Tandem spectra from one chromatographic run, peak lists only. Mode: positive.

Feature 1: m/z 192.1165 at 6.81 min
105.0368 [100.0] 103.0224 [18.3] 79.0182 [12.2] 107.0189 [11.7] 135.0171 [10.1] 95.0144 [5.8] 77.0003 [5.6] 133.0400 [4.3]

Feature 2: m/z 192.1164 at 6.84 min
105.0375 [100.0] 103.0208 [17.4] 79.0176 [10.1] 106.0406 [8.8] 107.0169 [7.3] 77.0020 [6.9] 91.0195 [6.4] 135.0162 [4.8]

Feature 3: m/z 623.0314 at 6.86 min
540.0037 [100.0] 623.0318 [82.2] 477.9849 [38.5] 558.0154 [37.3] 475.9900 [27.2] 393.9625 [22.4] 455.9814 [18.4] 413.9705 [16.2] 415.9655 [13.6] 331.9424 [12.0] 541.0073 [10.0] 351.9509 [9.7] 289.9295 [6.6] 287.9335 [6.5] 457.9809 [5.2] 125.9618 [4.8] 290.9147 [4.3] 291.9250 [4.3]

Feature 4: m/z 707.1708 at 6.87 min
707.1688 [100.0] 357.0592 [13.6] 355.0591 [8.0] 299.0495 [7.9] 356.0642 [6.6] 551.4996 [6.3] 301.0520 [5.9] 284.9933 [5.2] 358.0572 [5.1] 431.0799 [4.8] 359.0172 [4.5] 223.0440 [4.2] 225.0332 [4.2] 361.0182 [4.0] 373.0908 [3.2] 227.0235 [3.0] 360.0189 [2.9] 552.5110 [2.9]

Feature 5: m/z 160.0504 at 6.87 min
130.0355 [100.0] 143.0457 [25.2] 117.0263 [24.1] 160.0515 [23.3] 115.0241 [21.0] 132.0509 [10.4] 142.0383 [4.4] 141.0258 [4.3] 103.0216 [4.1]

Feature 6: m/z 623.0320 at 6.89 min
540.0041 [100.0] 623.0321 [68.1] 477.9853 [41.4] 558.0153 [33.4] 393.9619 [23.0] 475.9888 [22.1] 455.9824 [22.0] 413.9686 [17.3] 331.9422 [13.8] 415.9647 [13.0] 351.9510 [9.7] 289.9303 [8.9] 541.0072 [8.9] 457.9775 [7.2] 353.9466 [5.4] 329.9471 [5.3] 269.9213 [5.2] 287.9341 [4.8]

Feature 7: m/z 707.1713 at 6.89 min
707.1693 [100.0] 357.0582 [10.2] 355.0587 [8.8] 356.0620 [7.6] 361.0150 [5.8] 284.9965 [5.4] 223.0450 [5.2] 299.0474 [3.8] 431.0791 [3.6] 358.0554 [3.4] 360.0170 [3.3] 300.0509 [3.1] 373.0866 [2.9] 285.9973 [2.9] 551.5015 [2.8] 225.0283 [2.5] 227.0202 [2.3] 371.0916 [2.1]

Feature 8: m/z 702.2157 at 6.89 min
355.0604 [100.0] 299.0482 [49.1] 359.0189 [44.1] 223.0446 [40.1] 356.0609 [33.9] 284.9949 [33.6] 371.0931 [28.2] 429.0819 [26.4] 225.0249 [21.0] 357.0578 [20.1] 300.0491 [18.4] 360.0193 [15.9] 281.0375 [15.6] 341.0070 [13.6] 167.0311 [13.5] 266.9827 [13.0] 430.0808 [10.1] 194.9814 [9.6]

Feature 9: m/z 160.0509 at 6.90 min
130.0355 [100.0] 143.0457 [34.0] 115.0221 [24.5] 160.0506 [24.3] 132.0501 [12.7] 142.0366 [12.2] 117.0266 [9.1] 158.0346 [7.0] 131.0424 [5.5]

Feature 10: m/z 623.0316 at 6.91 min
540.0035 [100.0] 623.0313 [78.7] 477.9849 [39.5] 558.0153 [38.2] 475.9893 [25.4] 393.9633 [24.0] 455.9818 [20.3] 413.9708 [17.3] 415.9657 [15.3] 331.9418 [14.8] 351.9500 [10.0] 541.0047 [8.2] 289.9295 [8.1] 457.9771 [6.5] 353.9457 [5.7] 269.9212 [4.9] 291.9263 [4.7] 125.9622 [4.7]

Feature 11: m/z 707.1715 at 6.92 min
707.1707 [100.0] 357.0573 [14.1] 355.0599 [7.3] 299.0530 [6.8] 223.0442 [6.4] 356.0623 [5.8] 301.0468 [5.5] 361.0182 [4.6] 358.0605 [4.3] 431.0781 [4.2] 359.0202 [3.9] 225.0238 [3.8] 286.9925 [3.5] 284.9959 [3.4] 224.0448 [3.0] 167.0298 [3.0] 149.0182 [2.8] 551.5040 [2.8]

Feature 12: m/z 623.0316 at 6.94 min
540.0035 [100.0] 623.0316 [70.8] 477.9862 [39.9] 558.0146 [34.8] 393.9622 [25.3] 455.9825 [21.6] 475.9891 [21.2] 413.9702 [16.2] 415.9664 [15.8] 331.9435 [13.7] 351.9497 [11.2] 541.0067 [9.1] 289.9299 [8.8] 457.9780 [8.5] 287.9337 [6.2] 269.9225 [5.1] 395.9574 [5.0] 290.9137 [4.9]

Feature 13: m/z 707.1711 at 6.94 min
707.1707 [100.0] 357.0596 [13.6] 355.0633 [11.4] 223.0455 [7.9] 299.0453 [6.3] 225.0276 [6.3] 301.0505 [6.2] 359.0163 [5.6] 361.0155 [5.0] 356.0576 [4.9] 373.0862 [4.8] 284.9932 [4.0] 360.0198 [4.0] 551.5001 [3.9] 431.0817 [3.4] 194.9800 [3.4] 358.0590 [3.3] 300.0493 [3.2]

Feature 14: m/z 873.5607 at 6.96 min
873.5595 [100.0] 645.3495 [5.7] 631.3291 [4.3] 617.3191 [3.1] 632.3414 [1.6] 646.3509 [1.4] 659.3602 [1.2] 194.9839 [1.2] 299.2466 [1.1] 660.3595 [1.1] 284.8013 [1.1]

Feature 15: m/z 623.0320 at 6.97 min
540.0040 [100.0] 623.0320 [76.7] 477.9849 [35.9] 558.0154 [30.7] 393.9628 [21.9] 475.9885 [21.7] 455.9831 [16.9] 415.9654 [14.7] 413.9692 [13.9] 331.9436 [13.5] 541.0061 [10.3] 351.9500 [9.6] 289.9291 [7.9] 457.9767 [6.3] 290.9137 [4.6] 269.9211 [4.6] 478.9854 [4.5] 353.9463 [4.4]

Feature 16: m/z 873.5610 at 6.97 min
873.5593 [100.0] 617.3141 [3.8] 645.3492 [3.1] 631.3332 [3.0] 646.3514 [1.5] 299.2415 [1.0] 659.3627 [0.8] 313.2621 [0.8] 618.3168 [0.8] 660.3647 [0.8] 632.3383 [0.7]

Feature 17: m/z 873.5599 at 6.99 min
873.5593 [100.0] 645.3478 [6.7] 617.3159 [5.1] 631.3306 [2.5] 659.3594 [2.0] 618.3100 [1.1] 646.3495 [0.9] 660.3705 [0.9] 145.0218 [0.9] 365.0986 [0.9] 299.2478 [0.8] 632.3268 [0.8]

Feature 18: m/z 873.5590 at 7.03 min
873.5588 [100.0] 645.3474 [5.5] 617.3159 [2.9] 323.0937 [2.6] 631.3219 [2.2] 509.4518 [2.0] 405.1237 [1.8]

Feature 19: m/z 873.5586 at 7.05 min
873.5605 [100.0] 631.3286 [4.4] 617.3138 [3.2] 645.3403 [2.3] 284.7988 [1.9] 299.2423 [1.6] 209.9235 [1.3] 632.3329 [1.2]

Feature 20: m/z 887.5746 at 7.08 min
887.5750 [100.0] 645.3474 [7.5] 646.3521 [2.7] 524.4767 [1.8] 383.2152 [1.8] 647.3523 [1.1] 299.2440 [1.1] 525.4634 [1.0]

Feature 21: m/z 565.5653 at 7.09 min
282.2653 [100.0] 310.2983 [81.8] 281.2819 [23.6] 327.3266 [19.1] 311.3024 [18.9] 299.2948 [15.0] 309.3127 [12.7] 283.2661 [10.7] 284.2803 [7.9] 565.5644 [7.9] 328.3320 [7.1] 312.3090 [7.0] 300.2953 [4.8] 546.8790 [4.0] 199.1255 [2.7] 562.4013 [2.7]

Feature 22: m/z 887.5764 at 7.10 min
887.5762 [100.0] 645.3468 [10.0] 646.3520 [3.2] 299.2470 [1.4] 300.2447 [1.1] 647.3557 [1.1] 383.2244 [0.9] 284.8000 [0.7] 717.4681 [0.6] 347.0909 [0.6] 523.4789 [0.5] 84.9930 [0.5] 365.0949 [0.5]

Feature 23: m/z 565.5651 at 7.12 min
282.2654 [100.0] 310.2988 [95.1] 311.3015 [24.5] 299.2924 [20.0] 281.2813 [19.2] 327.3258 [13.6] 283.2674 [13.1] 309.3118 [11.3] 284.2790 [8.7] 565.5593 [7.6] 300.2942 [5.5] 563.3703 [3.3] 312.3105 [3.1] 224.0907 [2.9] 301.2928 [2.6]

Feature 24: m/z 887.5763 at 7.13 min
887.5750 [100.0] 645.3467 [11.4] 646.3496 [2.7] 299.2456 [2.2] 300.2497 [1.2] 647.3583 [1.1] 593.5470 [0.7] 405.1344 [0.6] 525.4707 [0.6] 145.0244 [0.5] 383.2243 [0.5]

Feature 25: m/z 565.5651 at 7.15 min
282.2658 [100.0] 310.2980 [89.7] 311.3024 [23.4] 283.2671 [22.6] 327.3253 [19.1] 309.3152 [18.3] 281.2823 [16.4] 299.2894 [16.1] 565.5649 [7.3] 328.3294 [4.9] 300.2960 [4.4] 284.2817 [4.2] 563.3734 [4.1] 312.2940 [3.4] 563.4180 [2.8] 335.1682 [2.6] 171.1208 [2.4] 190.8770 [2.4]

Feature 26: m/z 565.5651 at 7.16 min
310.2977 [100.0] 282.2649 [97.6] 311.3005 [29.1] 299.2935 [23.2] 327.3270 [22.2] 283.2693 [21.4] 281.2789 [13.0] 309.3132 [12.7] 284.2759 [7.8] 312.3084 [7.6] 300.2962 [5.4] 565.5646 [4.1] 226.9320 [2.3] 563.4230 [2.0] 197.0617 [1.9] 309.1186 [1.9]

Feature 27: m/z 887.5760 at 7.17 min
887.5754 [100.0] 645.3483 [6.0] 646.3443 [2.7] 631.3300 [1.6] 299.2462 [1.5] 300.2460 [1.1] 659.3607 [1.1] 383.2241 [1.1] 627.3414 [1.0]

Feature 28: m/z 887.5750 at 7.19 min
887.5746 [100.0] 645.3481 [10.9] 646.3481 [3.3] 631.3326 [2.4] 524.4728 [1.6] 299.2474 [1.4] 659.3545 [1.4] 300.2529 [1.2] 660.3672 [1.0] 383.2289 [0.9] 617.3083 [0.8] 627.3516 [0.8] 632.3406 [0.8]

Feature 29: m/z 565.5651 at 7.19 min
282.2649 [100.0] 310.2989 [76.7] 299.2926 [21.4] 283.2683 [19.2] 311.3018 [17.1] 309.3138 [15.8] 327.3246 [15.6] 281.2809 [12.0] 565.5667 [6.7] 328.3290 [5.3] 300.2960 [3.6] 312.3102 [3.3] 284.2731 [3.2] 184.8650 [1.8] 267.0964 [1.6] 109.0718 [1.3] 233.1026 [1.3]

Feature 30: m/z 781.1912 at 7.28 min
781.1918 [100.0] 355.0590 [22.7] 357.0582 [21.3] 356.0631 [17.7] 299.0493 [12.2] 359.0215 [12.0] 301.0460 [10.9] 223.0438 [10.7] 300.0495 [10.0] 373.0865 [9.3] 361.0182 [8.7] 360.0173 [8.4] 284.9954 [7.5] 372.0941 [6.4] 431.0853 [6.4] 225.0260 [6.2] 371.0914 [6.1] 285.9995 [5.0]

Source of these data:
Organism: Staphylococcus sp.
Instrument: impact HD
Material: culture extract of skin isolate
Extract: SPE HLB, 100% MeOH elution
Setting: human skin isolate
Medium: TSB
Dataset: Human Skin Microbiome Isolates
